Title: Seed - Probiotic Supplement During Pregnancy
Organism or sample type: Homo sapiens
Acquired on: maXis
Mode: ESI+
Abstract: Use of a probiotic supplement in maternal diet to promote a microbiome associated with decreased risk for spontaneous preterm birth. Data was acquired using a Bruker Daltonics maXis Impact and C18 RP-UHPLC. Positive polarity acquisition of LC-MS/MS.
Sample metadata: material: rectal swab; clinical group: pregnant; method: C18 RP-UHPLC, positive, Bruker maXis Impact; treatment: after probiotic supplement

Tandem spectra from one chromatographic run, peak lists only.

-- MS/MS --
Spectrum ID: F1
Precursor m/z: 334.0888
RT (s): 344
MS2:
77.036 (2.42)
105.030 (53.91)
106.033 (4.41)
149.055 (100.00)
150.058 (9.15)
160.986 (21.80)
178.997 (16.99)
197.007 (10.42)
215.017 (4.24)
249.037 (3.20)
267.047 (3.09)

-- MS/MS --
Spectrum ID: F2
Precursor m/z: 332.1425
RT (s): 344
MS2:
105.030 (51.76)
106.033 (3.63)
149.055 (100.00)
150.059 (9.05)
160.986 (17.37)
178.997 (13.56)
197.007 (11.10)
215.016 (4.45)
249.036 (2.24)
267.048 (2.42)

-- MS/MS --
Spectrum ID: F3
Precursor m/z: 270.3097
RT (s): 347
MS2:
85.097 (0.86)
102.124 (3.52)
184.200 (1.90)
186.217 (36.96)
187.220 (4.00)
270.309 (100.00)

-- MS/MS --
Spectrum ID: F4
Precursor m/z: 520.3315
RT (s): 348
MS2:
81.066 (4.97)
86.096 (7.78)
124.990 (6.90)
149.054 (11.24)
184.068 (100.00)
185.068 (5.91)
211.086 (4.97)
216.983 (4.45)
262.989 (5.79)
275.117 (7.43)
337.277 (4.57)
459.238 (5.27)
517.311 (5.27)
517.372 (6.90)
518.296 (7.31)
520.325 (9.25)

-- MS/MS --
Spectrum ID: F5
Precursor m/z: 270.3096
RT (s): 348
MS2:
85.100 (1.19)
93.066 (0.90)
100.107 (1.44)
102.124 (3.74)
105.030 (2.78)
114.123 (0.95)
145.012 (0.88)
149.053 (2.07)
160.987 (2.45)
184.202 (2.62)
186.216 (38.55)
187.219 (3.13)
188.220 (1.12)
270.309 (100.00)

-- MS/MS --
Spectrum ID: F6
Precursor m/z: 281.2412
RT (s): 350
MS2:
67.051 (19.58)
69.066 (15.22)
79.052 (9.36)
81.066 (33.89)
83.082 (17.80)
91.051 (17.65)
93.066 (22.80)
95.082 (100.00)
97.098 (16.09)
105.067 (17.94)
107.080 (11.22)
109.097 (28.74)
119.080 (21.95)
121.097 (11.01)
123.113 (20.87)
133.096 (15.65)
135.112 (11.94)
137.090 (9.79)
137.130 (9.29)
147.113 (21.23)
161.129 (9.65)
175.141 (9.08)

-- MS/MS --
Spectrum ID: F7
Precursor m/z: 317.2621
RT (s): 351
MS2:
67.052 (5.87)
81.067 (15.10)
83.082 (5.35)
91.050 (4.99)
93.066 (5.54)
95.082 (24.06)
97.096 (3.92)
105.029 (48.61)
106.032 (4.46)
107.082 (5.24)
109.097 (15.93)
119.080 (4.27)
123.112 (5.85)
133.097 (12.39)
135.113 (6.35)
147.112 (7.40)
149.055 (100.00)
150.058 (10.47)
151.106 (4.61)
155.137 (5.57)
161.128 (4.36)
245.220 (4.29)

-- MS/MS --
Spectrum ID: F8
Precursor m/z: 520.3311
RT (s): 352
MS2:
86.094 (4.04)
104.103 (23.14)
124.995 (5.50)
184.068 (100.00)
185.071 (5.47)
258.104 (2.66)
337.267 (2.71)
502.319 (3.79)
520.330 (16.31)

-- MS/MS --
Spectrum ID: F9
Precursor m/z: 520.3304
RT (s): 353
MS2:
86.094 (3.38)
87.098 (2.02)
104.104 (17.68)
105.031 (2.49)
124.995 (10.50)
149.054 (2.31)
163.068 (2.17)
184.068 (100.00)
185.073 (5.47)
258.105 (2.28)
261.100 (2.04)
275.118 (3.02)
338.267 (2.02)
403.166 (2.26)
409.128 (2.62)
502.319 (5.02)
517.332 (2.08)
520.327 (15.70)

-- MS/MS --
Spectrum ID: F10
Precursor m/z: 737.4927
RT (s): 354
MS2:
229.088 (2.08)
265.245 (1.80)
337.095 (2.62)
734.311 (2.74)
734.426 (1.88)
735.375 (2.44)
735.476 (5.54)
737.491 (100.00)

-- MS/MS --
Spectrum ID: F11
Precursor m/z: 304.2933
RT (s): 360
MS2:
91.051 (93.60)
92.053 (5.51)
212.231 (100.00)
213.234 (13.55)
304.293 (94.29)

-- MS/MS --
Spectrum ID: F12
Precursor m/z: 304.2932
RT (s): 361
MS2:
91.051 (100.00)
92.054 (8.17)
212.232 (81.05)
213.235 (13.27)
304.293 (60.40)

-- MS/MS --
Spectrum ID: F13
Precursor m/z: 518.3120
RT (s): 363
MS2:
104.104 (12.40)
105.030 (11.94)
146.977 (9.88)
149.055 (100.00)
150.059 (9.46)
184.069 (2.14)
193.080 (6.44)
313.265 (6.60)
351.129 (2.34)
415.214 (2.16)
459.238 (34.50)
460.242 (10.69)
515.363 (3.03)
516.356 (2.10)
518.312 (6.71)

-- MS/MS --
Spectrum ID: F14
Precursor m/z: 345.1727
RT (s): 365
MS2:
105.030 (17.86)
163.068 (6.35)
215.039 (14.37)
233.048 (17.86)
289.111 (62.40)
290.113 (5.57)
345.172 (100.00)

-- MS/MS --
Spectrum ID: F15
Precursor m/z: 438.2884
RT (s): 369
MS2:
105.030 (2.03)
155.005 (4.55)
266.278 (100.00)
267.280 (21.35)
284.286 (15.86)
285.290 (5.29)
364.249 (5.50)
420.276 (6.06)
438.291 (8.90)

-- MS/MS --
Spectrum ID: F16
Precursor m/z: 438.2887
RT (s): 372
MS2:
105.030 (14.95)
135.112 (4.41)
142.157 (5.22)
155.006 (10.86)
163.071 (5.92)
214.164 (4.36)
234.999 (4.20)
253.007 (6.35)
266.277 (100.00)
267.280 (26.51)
284.285 (40.06)
285.291 (5.65)
421.281 (5.65)
435.271 (4.84)
438.290 (8.34)

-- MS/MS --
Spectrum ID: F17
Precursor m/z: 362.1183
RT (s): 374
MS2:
93.067 (3.23)
105.029 (100.00)
106.033 (7.68)
160.986 (6.87)
163.069 (54.05)
164.072 (6.62)
178.998 (4.99)

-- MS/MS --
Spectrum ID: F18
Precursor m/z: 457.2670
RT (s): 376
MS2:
93.067 (0.95)
145.096 (0.94)
147.112 (0.78)
215.023 (0.92)
313.154 (0.96)
372.155 (1.13)
395.147 (0.80)
454.184 (4.22)
455.188 (2.43)
455.260 (1.02)
457.267 (100.00)

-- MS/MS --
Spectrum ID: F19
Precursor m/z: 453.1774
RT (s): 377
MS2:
331.144 (4.88)
366.136 (3.41)
371.151 (10.89)
401.159 (4.71)
409.270 (3.89)
419.165 (7.31)
430.195 (6.57)
451.308 (3.59)
453.178 (100.00)

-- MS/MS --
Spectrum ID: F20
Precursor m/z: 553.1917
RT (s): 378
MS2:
105.031 (0.76)
106.045 (1.64)
121.058 (1.43)
133.079 (0.79)
149.054 (2.09)
150.057 (0.79)
163.070 (1.39)
177.106 (0.59)
221.075 (0.77)
233.071 (2.13)
234.077 (0.79)
333.085 (29.10)
334.089 (4.70)
361.118 (0.89)
388.296 (0.65)
431.158 (3.58)
432.160 (0.76)
485.248 (0.59)
551.307 (6.18)
551.554 (1.05)
551.644 (4.46)
553.192 (100.00)

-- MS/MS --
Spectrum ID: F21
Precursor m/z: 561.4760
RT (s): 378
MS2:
81.066 (7.39)
95.080 (7.89)
119.083 (6.38)
121.058 (10.54)
133.081 (10.90)
135.112 (7.16)
177.105 (11.08)
195.128 (9.90)
209.148 (7.89)
247.198 (6.80)
275.227 (6.20)
293.234 (7.71)
307.256 (10.99)
321.273 (7.76)
391.358 (7.80)
405.365 (11.82)
419.378 (8.07)
463.363 (8.39)
495.246 (12.87)
543.471 (15.97)
559.369 (100.00)
561.474 (99.37)

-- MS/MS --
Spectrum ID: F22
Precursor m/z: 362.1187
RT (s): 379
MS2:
105.029 (100.00)
106.033 (7.31)
160.985 (14.12)
163.070 (66.94)
164.073 (8.33)
178.996 (16.56)
197.006 (7.73)
215.017 (3.81)
243.091 (7.59)

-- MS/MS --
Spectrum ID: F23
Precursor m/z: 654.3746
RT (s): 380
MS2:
89.056 (4.44)
102.064 (1.22)
121.061 (2.72)
131.065 (1.30)
133.082 (7.65)
144.071 (3.03)
146.089 (1.37)
163.072 (1.79)
166.086 (2.01)
177.107 (4.26)
188.095 (1.47)
210.111 (1.37)
247.199 (1.96)
365.126 (5.14)
407.190 (1.88)
451.220 (3.11)
495.243 (2.45)
595.313 (1.29)
652.030 (7.20)
652.363 (7.55)
652.694 (5.67)
654.371 (100.00)

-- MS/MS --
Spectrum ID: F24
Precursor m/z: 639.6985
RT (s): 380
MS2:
89.056 (4.97)
121.061 (1.74)
124.075 (1.63)
133.081 (7.41)
144.072 (2.00)
163.070 (5.57)
166.085 (1.43)
177.106 (3.83)
188.098 (1.50)
247.199 (4.17)
291.228 (1.53)
365.125 (4.06)
366.131 (2.90)
407.193 (2.79)
451.218 (3.90)
495.245 (2.74)
539.271 (1.66)
636.427 (2.74)
637.358 (9.36)
637.688 (9.82)
638.023 (7.58)
639.695 (100.00)

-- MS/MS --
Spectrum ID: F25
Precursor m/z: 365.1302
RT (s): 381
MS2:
105.030 (10.25)
106.033 (0.95)
160.987 (2.19)
163.072 (3.92)
164.075 (0.70)
178.997 (1.75)
197.007 (1.36)
243.094 (4.56)
244.097 (1.10)
365.130 (100.00)

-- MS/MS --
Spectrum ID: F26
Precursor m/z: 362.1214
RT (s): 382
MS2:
77.036 (2.32)
105.030 (100.00)
106.033 (5.97)
160.987 (19.03)
163.071 (64.36)
164.075 (7.82)
178.997 (15.01)
197.008 (10.56)
215.018 (5.72)
243.093 (10.25)

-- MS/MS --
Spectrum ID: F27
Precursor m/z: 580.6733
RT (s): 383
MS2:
89.058 (6.20)
121.063 (4.19)
124.079 (1.29)
133.083 (8.02)
144.075 (1.89)
146.093 (1.38)
147.079 (1.34)
165.089 (1.95)
166.087 (2.08)
177.110 (5.01)
221.138 (1.70)
247.203 (3.10)
291.229 (1.69)
363.175 (1.31)
407.199 (3.97)
451.224 (3.18)
495.254 (2.03)
578.362 (17.05)
578.664 (17.46)
578.864 (8.45)
579.000 (13.38)
580.670 (100.00)

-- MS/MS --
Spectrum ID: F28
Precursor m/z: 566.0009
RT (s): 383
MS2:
89.058 (9.92)
102.064 (2.20)
121.062 (7.77)
124.079 (2.44)
133.083 (10.77)
144.073 (2.07)
165.089 (2.33)
166.087 (3.12)
177.110 (6.90)
221.134 (2.43)
243.118 (1.67)
247.202 (3.85)
291.231 (2.81)
363.179 (2.18)
407.202 (4.43)
451.229 (5.62)
452.230 (2.03)
495.255 (4.35)
539.281 (1.90)
563.990 (27.08)
564.322 (20.09)
565.994 (100.00)

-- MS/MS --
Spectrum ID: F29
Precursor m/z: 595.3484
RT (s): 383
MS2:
89.057 (7.35)
105.032 (2.52)
121.063 (7.12)
133.084 (12.70)
147.076 (2.16)
163.074 (6.95)
165.088 (2.24)
177.109 (5.93)
180.100 (8.45)
221.135 (2.65)
247.202 (5.89)
291.231 (3.60)
301.152 (28.08)
302.159 (3.80)
407.198 (2.80)
451.230 (4.84)
495.247 (3.48)
592.408 (13.31)
593.343 (14.53)
593.409 (4.05)
593.677 (11.78)
595.347 (100.00)

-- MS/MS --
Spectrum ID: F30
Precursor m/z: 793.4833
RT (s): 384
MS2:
89.059 (1.72)
121.064 (0.86)
124.079 (0.76)
133.085 (3.48)
144.077 (1.19)
147.079 (0.70)
165.091 (0.80)
166.089 (1.02)
177.112 (2.19)
188.102 (0.62)
221.138 (0.58)
247.207 (1.67)
291.232 (1.79)
365.138 (2.94)
366.144 (0.58)
407.206 (0.64)
451.229 (0.62)
455.227 (3.11)
790.473 (2.42)
790.977 (2.41)
791.477 (1.40)
793.481 (100.00)
